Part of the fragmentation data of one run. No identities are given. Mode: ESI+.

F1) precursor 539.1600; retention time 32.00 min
273.8174 : 4
299.0609 : 23
300.0606 : 11
301.0570 : 24
505.1041 : 49
506.1038 : 16
521.1351 : 100
522.1351 : 21

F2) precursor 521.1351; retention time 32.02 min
204.0885 : 11
273.8173 : 14
299.0609 : 50
300.0605 : 16
301.0570 : 48
505.1039 : 100

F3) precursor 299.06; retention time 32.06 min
95.9657 : 6
98.8742 : 7
105.0864 : 5
134.1399 : 5
159.8147 : 5
183.9982 : 5
200.9529 : 5
204.0879 : 51
204.1730 : 9
240.1051 : 6
264.1022 : 11
265.1843 : 6
266.0489 : 5
266.0992 : 8
273.8174 : 65
280.9842 : 6
281.0436 : 5
284.0792 : 10
299.0607 : 100

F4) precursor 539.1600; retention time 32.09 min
299.0609 : 24
300.0608 : 11
301.0572 : 24
505.1042 : 52
506.1038 : 16
521.1352 : 100
522.1350 : 21

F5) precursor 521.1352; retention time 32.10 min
204.0804 : 4
204.0895 : 11
273.8184 : 4
299.0609 : 47
300.0604 : 19
301.0571 : 46
505.1041 : 100

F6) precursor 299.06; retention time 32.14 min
75.0507 : 6
75.9397 : 5
106.8948 : 5
108.8866 : 5
134.1136 : 5
177.0723 : 5
181.0319 : 5
187.9998 : 7
199.1871 : 6
199.2087 : 5
204.0004 : 8
204.0855 : 49
204.1694 : 8
215.7567 : 5
252.1235 : 9
265.8733 : 6
265.9653 : 5
273.8178 : 59
279.9291 : 6
281.0494 : 8
284.0780 : 9
299.0610 : 100

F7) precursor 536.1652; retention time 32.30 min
299.0608 : 66
300.0606 : 8
503.1058 : 62
504.1064 : 16
519.1365 : 100
520.1375 : 20

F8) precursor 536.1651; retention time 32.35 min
299.0608 : 74
503.1058 : 74
519.1366 : 100

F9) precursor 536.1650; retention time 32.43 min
299.0607 : 73
503.1058 : 72
519.1365 : 100

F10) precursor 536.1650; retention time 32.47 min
299.0608 : 68
300.0606 : 10
503.1058 : 61
504.1064 : 19
519.1367 : 100
520.1375 : 24

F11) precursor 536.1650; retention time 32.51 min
299.0607 : 74
503.1056 : 75
519.1365 : 100

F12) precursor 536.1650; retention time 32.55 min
299.0608 : 68
300.0607 : 10
503.1058 : 60
504.1064 : 23
519.1367 : 100
520.1376 : 26

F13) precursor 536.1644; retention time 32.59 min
299.0608 : 69
300.0607 : 10
503.1058 : 63
504.1064 : 22
519.1367 : 100
520.1375 : 27

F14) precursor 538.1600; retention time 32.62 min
204.0874 : 4
273.8174 : 5
299.0607 : 37
300.0606 : 27
301.0569 : 13
504.1061 : 54
505.1038 : 31
520.1373 : 100
521.1348 : 40

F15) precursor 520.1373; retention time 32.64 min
204.0890 : 13
273.8177 : 16
299.0604 : 61
300.0603 : 51
503.1041 : 4
504.1058 : 100

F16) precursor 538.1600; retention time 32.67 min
299.0611 : 38
300.0610 : 28
301.0573 : 14
504.1067 : 54
505.1042 : 32
520.1378 : 100
521.1353 : 39

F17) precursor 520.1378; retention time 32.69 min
204.0860 : 14
273.8175 : 17
299.0611 : 57
300.0609 : 50
504.1067 : 100

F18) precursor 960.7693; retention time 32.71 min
273.8179 : 19
309.2782 : 100
310.2816 : 11

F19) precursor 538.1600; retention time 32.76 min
204.0890 : 5
273.8173 : 6
299.0608 : 39
300.0608 : 28
301.0570 : 14
504.1062 : 53
505.1040 : 35
520.1375 : 100
521.1349 : 49

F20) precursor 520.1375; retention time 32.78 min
204.0892 : 17
273.8173 : 21
284.0772 : 5
299.0608 : 51
300.0605 : 55
448.2331 : 5
504.1065 : 100

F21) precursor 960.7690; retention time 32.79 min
273.8177 : 20
309.2778 : 100
310.2806 : 10
353.3049 : 5
645.4567 : 4

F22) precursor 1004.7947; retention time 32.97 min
273.8177 : 28
284.0792 : 4
309.2779 : 100
310.2810 : 11
329.3116 : 4
448.2286 : 6
645.4504 : 6
973.9805 : 16

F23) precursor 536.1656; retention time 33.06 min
299.0608 : 66
503.1058 : 65
519.1368 : 100

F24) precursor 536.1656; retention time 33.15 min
273.8177 : 5
299.0606 : 66
503.1056 : 65
519.1365 : 100

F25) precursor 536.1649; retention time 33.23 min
204.0880 : 4
273.8177 : 5
299.0608 : 67
503.1057 : 67
519.1368 : 100

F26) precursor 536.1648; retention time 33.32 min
204.0902 : 4
273.8179 : 5
299.0611 : 68
503.1062 : 68
519.1372 : 100

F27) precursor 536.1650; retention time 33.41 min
204.0854 : 4
273.8174 : 5
299.0607 : 67
503.1056 : 66
519.1367 : 100

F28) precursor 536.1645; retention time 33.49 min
204.0863 : 5
299.0609 : 69
503.1059 : 68
519.1369 : 100

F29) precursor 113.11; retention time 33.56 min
52.9769 : 7
66.0447 : 7
74.0735 : 6
90.8894 : 8
96.0806 : 100
101.0726 : 7
113.1071 : 15

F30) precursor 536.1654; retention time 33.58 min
204.0860 : 6
273.8179 : 7
299.0608 : 68
503.1057 : 68
519.1368 : 100

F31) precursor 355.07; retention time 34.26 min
204.0049 : 4
204.0896 : 29
204.1746 : 5
252.1298 : 5
268.9772 : 45
272.1718 : 5
272.7468 : 4
273.0516 : 6
273.8178 : 7
284.0778 : 6
285.0085 : 100
303.0176 : 5
329.3119 : 4

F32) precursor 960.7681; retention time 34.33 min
273.8175 : 10
309.2776 : 100
310.2808 : 10

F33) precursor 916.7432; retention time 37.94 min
273.8178 : 23
284.0770 : 4
309.2780 : 100
310.2810 : 12
645.5032 : 4

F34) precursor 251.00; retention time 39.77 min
98.9842 : 80
174.9921 : 100
204.0983 : 22

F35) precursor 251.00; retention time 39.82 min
98.9842 : 72
174.9920 : 100
204.0143 : 4
204.0987 : 21
204.1827 : 4

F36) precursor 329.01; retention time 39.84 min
98.9842 : 14
174.9920 : 37
176.9890 : 16
204.0981 : 10
250.9998 : 54
252.0035 : 7
252.9968 : 100
273.8181 : 12

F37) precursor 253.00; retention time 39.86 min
65.0937 : 4
95.9507 : 5
98.9842 : 100
132.1166 : 4
138.1275 : 4
174.9921 : 57
176.9891 : 66
184.1690 : 4
199.2120 : 5
200.8484 : 4
204.0135 : 8
204.0888 : 7
204.0983 : 39

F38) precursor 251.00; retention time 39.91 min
98.9842 : 70
174.9920 : 100
204.0993 : 22
204.1828 : 6

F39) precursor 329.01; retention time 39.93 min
98.9842 : 12
174.9920 : 31
176.9891 : 16
204.0982 : 10
250.9998 : 53
252.0035 : 7
252.9968 : 100
273.8180 : 12

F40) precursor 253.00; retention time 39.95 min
55.0104 : 5
61.0355 : 4
69.0213 : 4
84.9683 : 4
93.8989 : 4
98.9842 : 100
124.0245 : 5
138.0839 : 4
143.0924 : 5
173.1481 : 4
174.9920 : 66
176.9890 : 72
189.1438 : 5
204.0112 : 7
204.0969 : 42
204.1810 : 8
211.9750 : 5
223.8740 : 4
246.2768 : 5

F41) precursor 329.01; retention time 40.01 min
98.9842 : 12
174.9920 : 34
176.9890 : 15
204.0977 : 10
250.9999 : 56
252.0034 : 7
252.9969 : 100
273.8180 : 13

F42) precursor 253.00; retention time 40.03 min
59.0753 : 4
63.0329 : 4
69.1025 : 4
76.0702 : 5
77.0702 : 5
89.9529 : 5
94.0718 : 4
98.9842 : 100
147.8385 : 4
158.9323 : 4
174.9921 : 63
175.9952 : 5
176.9890 : 64
199.2159 : 6
204.0125 : 10
204.0969 : 41
204.1812 : 7
221.0666 : 5
224.1985 : 5
227.7519 : 5

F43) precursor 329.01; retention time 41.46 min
98.9843 : 14
174.9921 : 32
176.9891 : 15
204.0954 : 10
250.9999 : 54
252.0034 : 6
252.9969 : 100
273.8181 : 12

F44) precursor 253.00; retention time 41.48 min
98.9843 : 100
169.8831 : 4
174.9921 : 68
176.9891 : 66
204.0085 : 6
204.0934 : 38
204.1781 : 7

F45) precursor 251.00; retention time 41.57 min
98.9842 : 76
174.9921 : 100
204.0931 : 18

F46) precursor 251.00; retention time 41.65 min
98.9843 : 80
174.9922 : 100
204.0952 : 20

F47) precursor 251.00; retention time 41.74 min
98.9844 : 69
174.9923 : 100
204.0132 : 5
204.0976 : 18

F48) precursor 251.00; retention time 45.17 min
98.9844 : 84
174.9924 : 100
204.0840 : 19

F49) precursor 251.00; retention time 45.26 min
98.9843 : 72
174.9922 : 100
204.0841 : 18

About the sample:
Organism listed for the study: Bacteria
MS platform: LTQ Orbitrap
Sample: strain: isolate KP121; medium: ISP-2 broth with sea salt; method: LTQ Orbitrap positive mode; material: fermentation extract (cells and resin, ethyl acetate)
Title: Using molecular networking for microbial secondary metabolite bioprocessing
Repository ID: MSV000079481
